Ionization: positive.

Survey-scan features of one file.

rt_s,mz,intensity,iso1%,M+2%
964,631.593,5.1e1,-,-
964,716.688,4.5e1,-,-
964,535.494,4.5e1,-,-
964,541.543,4.2e1,-,-
964,698.648,3.7e1,-,-
964,544.477,3.4e1,-,-
964,470.462,3.2e1,-,-
964,710.658,2.4e1,-,-
964,485.354,2.3e1,-,-
964,454.430,1.6e1,-,-
964,593.576,7.0e1,-,-
964,642.590,5.8e1,-,-
964,498.491,5.3e1,-,-
964,670.630,4.7e1,-,-
964,528.537,4.2e1,-,-
964,673.631,3.6e1,-,-
964,720.725,2.9e1,-,-
964,490.433,2.3e1,-,-
964,531.372,1.8e1,-,-
965,692.695,6.5e1,-,-
965,619.588,6.2e1,-,-
965,523.496,4.3e1,-,-
965,701.663,2.7e1,-,-
965,699.640,2.5e1,-,-
965,483.463,1.8e1,-,-
965,505.452,1.7e1,-,-
965,556.478,1.6e1,-,-
965,110.016,1.0e1,-,-
966,572.510,5.3e1,-,-
966,661.630,4.8e1,-,-
966,549.501,4.2e1,-,-
966,639.653,3.8e1,-,-
966,714.677,3.7e1,-,-
966,691.677,3.2e1,-,-
966,719.706,2.7e1,-,-
966,454.425,1.6e1,-,-
966,655.674,1.4e1,-,-
966,526.522,7.1e1,-,-
966,617.567,4.8e1,-,-
966,657.605,3.9e1,-,-
966,573.505,3.6e1,-,-
966,653.666,3.1e1,-,-
966,182.965,2.7e1,-,-
966,722.733,2.5e1,-,-
966,758.726,2.2e1,-,-
966,476.415,1.7e1,-,-
967,534.500,6.6e1,-,-
967,658.613,6.4e1,-,-
967,688.659,5.5e1,-,-
967,730.707,3.6e1,-,-
967,500.505,2.5e1,-,-
967,313.241,2.3e1,-,-
967,567.562,7.2e1,-,-
967,676.655,6.9e1,-,-
967,649.631,6.1e1,-,-
967,508.483,5.8e1,-,-
967,645.610,5.1e1,-,-
967,518.462,3.8e1,-,-
967,698.640,3.2e1,-,-
967,728.704,3.2e1,-,-
967,384.333,1.8e1,-,-
967,685.444,1.3e1,-,-
968,512.512,7.1e1,-,-
968,690.675,6.5e1,-,-
968,659.624,5.7e1,-,-
968,637.635,5.5e1,-,-
968,675.654,5.0e1,-,-
968,407.330,3.0e1,-,-
968,143.067,2.2e1,-,-
968,545.464,2.0e1,-,-
968,313.234,2.0e1,-,-
968,393.291,1.8e1,-,-
968,437.378,1.2e1,-,-
968,165.993,1.0e1,-,-
968,600.546,5.4e1,-,-
968,541.550,4.2e1,-,-
968,705.689,3.6e1,-,-
968,499.502,1.9e1,-,-
968,326.878,1.6e1,-,-
969,644.609,7.2e1,-,-
969,633.606,6.1e1,-,-
969,611.610,5.4e1,-,-
969,561.504,4.7e1,-,-
969,532.477,4.3e1,-,-
969,698.658,4.2e1,-,-
969,743.679,1.8e1,-,-
969,607.588,7.2e1,-,-
969,670.619,4.7e1,-,-
969,587.528,3.8e1,-,-
969,748.749,2.3e1,-,-
969,504.442,2.2e1,-,-
969,742.725,1.6e1,-,-
970,664.659,7.3e1,-,-
970,656.603,5.7e1,-,-
970,184.984,5.3e1,-,-
970,584.594,4.2e1,-,-
970,430.912,4.2e1,-,-
970,146.979,4.0e1,-,-
970,559.505,3.8e1,-,-
970,626.654,3.2e1,-,-
970,557.449,1.4e1,-,-
970,605.579,7.2e1,-,-
970,649.637,5.5e1,-,-
970,589.545,5.2e1,-,-
970,704.685,4.6e1,-,-
970,612.629,3.8e1,-,-
970,687.644,3.4e1,-,-
970,612.506,3.1e1,-,-
970,738.681,2.8e1,-,-
970,497.480,2.7e1,-,-
970,641.566,2.7e1,-,-
970,142.992,1.5e1,-,-
971,537.515,5.3e1,-,-
971,661.639,4.9e1,-,-
971,643.590,3.7e1,-,-
971,712.665,3.1e1,-,-
971,147.935,1.6e1,-,-
971,464.414,1.4e1,-,-
971,614.557,6.4e1,-,-
971,672.629,6.3e1,-,-
971,647.617,5.4e1,-,-
971,570.584,5.0e1,-,-
971,651.651,4.7e1,-,-
971,716.700,3.7e1,-,-
971,511.494,3.5e1,-,-
971,186.148,2.5e1,-,-
971,736.671,2.1e1,-,-
971,149.935,1.7e1,-,-
971,472.484,1.7e1,-,-
971,751.728,1.5e1,-,-
972,678.681,6.7e1,-,-
972,674.644,5.6e1,-,-
972,597.589,5.2e1,-,-
972,547.503,3.3e1,-,-
972,703.669,3.2e1,-,-
972,500.519,2.3e1,-,-
972,652.665,5.5e1,-,-
972,600.538,5.5e1,-,-
972,631.595,4.5e1,-,-
972,726.690,3.2e1,-,-
973,623.618,5.9e1,-,-
973,637.623,5.8e1,-,-
973,551.529,5.8e1,-,-
973,555.565,4.4e1,-,-
973,665.659,4.3e1,-,-
973,456.455,1.6e1,-,-
973,485.487,1.3e1,-,-
973,792.781,1.0e1,-,-
973,520.476,5.4e1,-,-
973,603.562,5.0e1,-,-
973,654.617,4.9e1,-,-
973,687.649,4.3e1,-,-
973,136.021,1.9e1,-,-
973,467.430,1.6e1,-,-
974,362.921,4.2e1,-,-
974,718.720,3.6e1,-,-
974,399.307,2.9e1,-,-
974,531.466,2.4e1,-,-
974,609.603,6.3e1,-,-
974,642.586,6.0e1,-,-
974,521.480,3.8e1,-,-
974,561.522,3.7e1,-,-
974,698.644,3.3e1,-,-
974,413.260,3.1e1,-,-
974,397.292,2.2e1,-,-
974,469.913,2.1e1,-,-
974,170.095,2.1e1,-,-
974,838.834,1.6e1,-,-
974,515.526,1.4e1,-,-
974,501.380,1.2e1,-,-
975,540.548,7.0e1,-,-
975,688.669,6.3e1,-,-
975,525.517,4.6e1,-,-
975,532.483,4.5e1,-,-
975,670.616,4.5e1,-,-
975,541.539,3.3e1,-,-
975,492.457,2.7e1,-,-
975,141.978,2.7e1,-,-
975,619.592,6.1e1,-,-
975,551.523,5.2e1,-,-
976,676.665,6.9e1,-,-
976,629.576,4.4e1,-,-
976,506.467,4.1e1,-,-
976,509.485,3.0e1,-,-
976,466.422,2.1e1,-,-
976,634.860,2.1e1,-,-
976,772.757,1.7e1,-,-
976,702.679,4.6e1,-,-
977,512.514,6.5e1,37,-
977,649.640,6.1e1,-,-
977,652.666,5.4e1,-,-
977,720.720,3.8e1,-,-
977,700.654,3.4e1,-,-
977,633.145,3.3e1,-,-
977,584.500,3.1e1,-,-
977,498.903,2.8e1,-,-
977,313.230,1.7e1,-,-
977,605.570,6.7e1,-,-
977,684.637,4.8e1,-,-
977,561.512,4.2e1,-,-
977,494.467,4.0e1,-,-
977,583.600,3.5e1,-,-
977,689.655,3.3e1,-,-
977,407.322,3.1e1,-,-
977,497.485,2.6e1,-,-
977,605.897,1.4e1,-,-
978,628.568,6.2e1,-,-
978,567.550,6.0e1,-,-
978,672.631,5.6e1,-,-
978,656.601,4.9e1,-,-
978,542.551,4.4e1,-,-
978,706.711,3.9e1,-,-
978,129.988,2.9e1,-,-
978,470.474,2.2e1,-,-
978,653.560,2.2e1,-,-
978,754.699,1.7e1,-,-
978,454.428,1.6e1,-,-
978,553.544,6.3e1,-,-
978,642.580,6.1e1,-,-
978,583.590,5.7e1,-,-
978,639.640,4.2e1,-,-
978,504.450,2.8e1,-,-
978,485.494,1.6e1,-,-
978,707.483,1.1e1,-,-
979,482.464,5.3e1,-,-
979,600.549,5.2e1,-,-
979,563.529,4.4e1,-,-
979,597.610,4.2e1,-,-
979,728.702,3.4e1,-,-
979,533.479,3.1e1,-,-
979,653.672,2.8e1,-,-
979,671.604,2.8e1,-,-
979,705.688,2.7e1,-,-
979,519.454,2.3e1,-,-
979,510.499,5.7e1,-,-
979,709.624,2.5e1,-,-
980,572.513,4.7e1,-,-
980,484.488,4.3e1,-,-
980,399.305,2.7e1,-,-
980,691.677,2.5e1,-,-
980,452.416,1.7e1,-,-
980,529.538,1.5e1,-,-
980,593.566,7.3e1,-,-
980,565.544,6.6e1,-,-
980,686.650,6.1e1,-,-
980,544.484,3.0e1,-,-
980,468.451,2.3e1,-,-
981,579.558,6.8e1,-,-
981,526.522,6.6e1,-,-
981,690.683,6.0e1,-,-
981,651.639,5.8e1,-,-
981,661.629,5.3e1,-,-
981,589.535,4.9e1,-,-
981,146.980,4.6e1,-,-
981,527.532,3.0e1,-,-
981,528.546,2.8e1,-,-
981,493.443,2.2e1,-,-
981,517.438,2.0e1,-,-
981,751.681,1.6e1,-,-
981,523.502,3.4e1,-,-
981,469.918,2.2e1,-,-
982,496.484,5.5e1,-,-
982,645.593,4.6e1,-,-
982,743.703,1.7e1,-,-
982,658.616,6.7e1,-,-
982,633.589,6.0e1,-,-
982,614.554,5.9e1,-,-
982,577.533,5.2e1,-,-
982,508.482,5.0e1,-,-
982,338.336,4.9e1,-,-
982,657.592,3.9e1,-,-
982,684.621,3.8e1,-,-
982,103.957,3.1e1,-,-
982,486.492,2.7e1,-,-
983,579.555,7.2e1,-,-
983,526.527,7.2e1,-,-
983,560.512,6.5e1,-,-
983,730.699,3.5e1,-,-
983,715.674,2.7e1,-,-
983,495.465,2.1e1,-,-
983,481.442,2.0e1,-,-
983,541.437,1.1e1,-,-
983,676.657,7.1e1,60,-
983,635.615,6.6e1,-,-
983,692.690,5.2e1,-,-
983,612.551,5.2e1,-,-
983,704.690,5.1e1,-,-
983,675.640,4.9e1,-,-
983,661.643,4.0e1,-,-
983,673.623,4.0e1,-,-
983,143.067,2.3e1,-,-
983,499.507,1.7e1,-,-
983,145.956,1.2e1,-,-
984,652.675,6.4e1,-,-
984,690.673,6.0e1,57,-
984,647.625,5.3e1,-,-
984,685.628,3.7e1,-,-
984,581.568,6.6e1,-,-
984,642.589,6.5e1,-,-
984,672.633,6.5e1,-,-
984,617.576,6.1e1,-,-
984,666.667,5.7e1,-,-
984,688.669,5.5e1,-,-
984,680.692,5.4e1,-,-
984,700.651,4.8e1,-,-
984,556.572,4.7e1,-,-
984,575.521,4.3e1,-,-
984,521.471,3.2e1,-,-
984,599.526,2.9e1,-,-
984,491.426,1.5e1,-,-
985,631.588,6.0e1,-,-
985,534.502,6.0e1,-,-
985,535.495,4.3e1,-,-
985,714.682,3.7e1,-,-
985,742.682,2.9e1,-,-
985,571.482,2.9e1,-,-
985,139.986,2.7e1,-,-
985,717.687,2.7e1,-,-
985,707.703,2.7e1,-,-
985,105.955,1.8e1,-,-
985,768.701,1.7e1,-,-
985,638.638,6.9e1,-,-
985,595.595,6.5e1,-,-
985,496.474,4.9e1,-,-
985,506.468,4.7e1,-,-
985,520.477,4.6e1,-,-
985,547.493,3.7e1,-,-
985,528.537,2.9e1,-,-
985,556.459,2.1e1,-,-
985,326.868,1.6e1,-,-
985,197.973,1.3e1,-,-
986,595.589,7.0e1,-,-
986,647.613,5.6e1,-,-
986,659.618,4.6e1,-,-
986,532.482,4.4e1,-,-
986,555.567,3.7e1,-,-
986,718.705,3.0e1,-,-
986,488.409,1.9e1,-,-
986,430.274,1.2e1,-,-
986,617.569,5.7e1,-,-
986,157.081,5.5e1,-,-
986,661.633,5.4e1,-,-
986,500.503,3.5e1,-,-
986,544.473,3.0e1,-,-
986,513.512,2.7e1,-,-
987,609.600,6.9e1,-,-
987,623.616,5.7e1,-,-
987,567.566,5.7e1,-,-
987,563.532,5.5e1,-,-
987,572.506,4.8e1,-,-
987,146.982,4.6e1,-,-
987,549.511,4.3e1,-,-
987,665.678,4.2e1,-,-
987,531.465,2.8e1,-,-
987,492.437,2.7e1,-,-
987,136.024,1.6e1,-,-
988,644.612,6.4e1,-,-
988,129.987,4.2e1,-,-
988,543.442,2.0e1,-,-
988,457.333,2.0e1,-,-
988,100.506,1.9e1,-,-
988,149.930,1.6e1,-,-
988,795.547,1.1e1,-,-
988,674.647,7.2e1,-,-
988,597.606,5.2e1,-,-
988,615.546,4.8e1,-,-
988,498.497,4.3e1,-,-
988,545.468,2.9e1,-,-
988,740.704,2.7e1,-,-
989,510.493,6.8e1,-,-
989,575.519,4.8e1,-,-
989,669.610,3.4e1,-,-
989,699.622,3.1e1,-,-
989,470.462,2.4e1,-,-
989,613.524,2.2e1,-,-
989,574.530,7.0e1,-,-
989,534.494,6.6e1,-,-
989,678.673,6.5e1,-,-
989,577.541,6.3e1,-,-
989,673.628,3.8e1,-,-
989,326.877,1.8e1,-,-
990,656.601,6.3e1,-,-
990,586.525,6.0e1,-,-
990,633.598,5.8e1,-,-
990,671.609,4.0e1,-,-
990,572.516,3.5e1,-,-
990,749.531,3.2e1,-,-
990,541.546,3.0e1,-,-
990,434.356,2.3e1,-,-
990,575.401,1.6e1,-,-
990,841.733,1.2e1,-,-
990,664.665,7.0e1,-,-
990,658.612,6.7e1,-,-
990,581.573,6.6e1,-,-
990,652.651,6.4e1,-,-
990,510.501,6.4e1,-,-
990,637.632,5.5e1,-,-
990,546.499,5.2e1,-,-
990,146.979,4.3e1,-,-
990,716.685,4.3e1,-,-
